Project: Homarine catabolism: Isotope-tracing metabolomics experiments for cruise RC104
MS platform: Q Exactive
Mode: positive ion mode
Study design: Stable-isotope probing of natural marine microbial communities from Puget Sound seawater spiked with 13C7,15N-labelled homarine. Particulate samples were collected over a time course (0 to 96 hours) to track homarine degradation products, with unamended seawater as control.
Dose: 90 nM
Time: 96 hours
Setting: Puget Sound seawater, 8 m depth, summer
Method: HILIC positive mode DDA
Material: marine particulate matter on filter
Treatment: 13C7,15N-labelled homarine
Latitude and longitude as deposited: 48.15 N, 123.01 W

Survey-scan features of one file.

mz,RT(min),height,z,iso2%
206.1022,9.43,9.2e3,-,-
116.1071,9.43,9.0e3,-,-
215.0886,9.45,2.4e4,-,-
242.9463,9.45,2.0e4,-,-
292.2303,9.45,1.6e4,-,-
234.1850,9.45,1.5e4,-,-
316.9648,9.45,1.0e4,-,-
199.0375,9.47,4.9e4,-,-
197.0395,9.47,4.9e4,-,-
156.9905,9.47,4.7e4,-,-
157.0970,9.47,4.5e4,-,-
162.1123,9.47,3.8e4,-,-
83.0151,9.47,2.4e4,-,-
137.0457,9.47,2.1e4,-,-
288.2027,9.47,2.0e4,-,-
158.9860,9.47,1.8e4,-,-
241.0187,9.47,1.5e4,-,-
275.0907,9.47,1.5e4,-,-
196.0967,9.47,1.4e4,-,-
117.1136,9.47,1.4e4,-,-
123.0073,9.47,1.3e4,-,-
179.0538,9.47,1.2e4,-,-
226.0213,9.47,1.2e4,-,-
244.1905,9.47,9.6e3,-,-
270.1479,9.47,9.4e3,-,-
213.1232,9.47,9.1e3,-,-
166.0709,9.50,4.1e4,-,-
171.0490,9.50,4.1e4,-,-
115.7477,9.50,2.3e4,-,-
116.3946,9.50,2.0e4,-,-
116.0933,9.50,1.7e4,-,-
246.1334,9.50,1.6e4,-,-
83.5364,9.50,1.6e4,-,-
437.9962,9.50,1.0e4,-,-
209.0518,9.50,1.0e4,-,-
492.3233,9.50,9.4e3,-,-
187.9545,9.50,8.9e3,-,-
68.0501,9.52,2.2e4,-,-
140.9971,9.52,1.5e4,-,-
414.1614,9.52,1.4e4,-,-
345.0084,9.52,1.0e4,-,-
99.0557,9.52,1.0e4,-,-
294.0489,9.52,9.9e3,-,-
270.0109,9.52,9.9e3,-,-
220.0929,9.54,6.3e4,1,24
260.9904,9.54,3.6e4,-,-
315.1546,9.54,2.5e4,-,-
121.0875,9.54,2.5e4,-,-
71.0628,9.54,2.3e4,-,-
98.0604,9.54,1.9e4,-,-
164.0916,9.54,1.6e4,-,-
162.0953,9.54,1.6e4,-,-
184.0566,9.54,1.2e4,-,-
226.1072,9.54,1.2e4,-,-
274.1645,9.54,1.1e4,-,-
221.0936,9.54,9.2e3,-,-
142.0541,9.57,4.7e4,-,-
258.9925,9.57,2.6e4,-,-
122.0845,9.57,2.2e4,-,-
177.0545,9.57,1.6e4,-,-
145.0971,9.57,1.6e4,-,-
167.0468,9.59,7.4e4,-,-
124.0376,9.59,4.2e4,-,-
165.0639,9.59,4.0e4,-,-
167.0494,9.59,3.7e4,-,-
114.0552,9.59,2.7e4,-,-
95.0494,9.59,2.2e4,-,-
176.1281,9.59,1.9e4,-,-
184.1080,9.59,1.7e4,-,-
261.1194,9.59,1.7e4,-,-
303.9362,9.59,1.4e4,-,-
184.1807,9.59,1.3e4,-,-
329.1526,9.59,1.2e4,-,-
165.0508,9.59,1.1e4,-,-
260.1966,9.59,1.1e4,-,-
355.3681,9.59,1.0e4,-,-
245.1494,9.59,9.2e3,-,-
284.0987,9.61,4.9e4,1,-
116.0480,9.61,1.9e4,-,-
263.1600,9.61,1.2e4,-,-
153.0901,9.61,9.9e3,-,-
156.1018,9.63,1.9e4,-,-
84.0577,9.63,1.5e4,-,-
110.0715,9.63,1.4e4,-,-
245.0588,9.63,1.1e4,-,-
107.0607,9.63,9.1e3,-,-
146.0923,9.66,3.2e4,-,-
115.7481,9.66,1.9e4,-,-
116.0942,9.66,1.6e4,-,-
143.0676,9.66,1.3e4,-,-
109.1014,9.66,9.1e3,-,-
120.0657,9.66,8.7e3,-,-
99.0407,9.66,8.7e3,-,-
84.0118,9.68,3.2e4,-,-
184.1331,9.68,1.6e4,-,-
214.9743,9.68,1.3e4,-,-
203.1389,9.68,1.1e4,-,-
362.9340,9.68,9.7e3,-,-
307.8595,9.68,9.7e3,-,-
144.0517,9.68,8.6e3,-,-
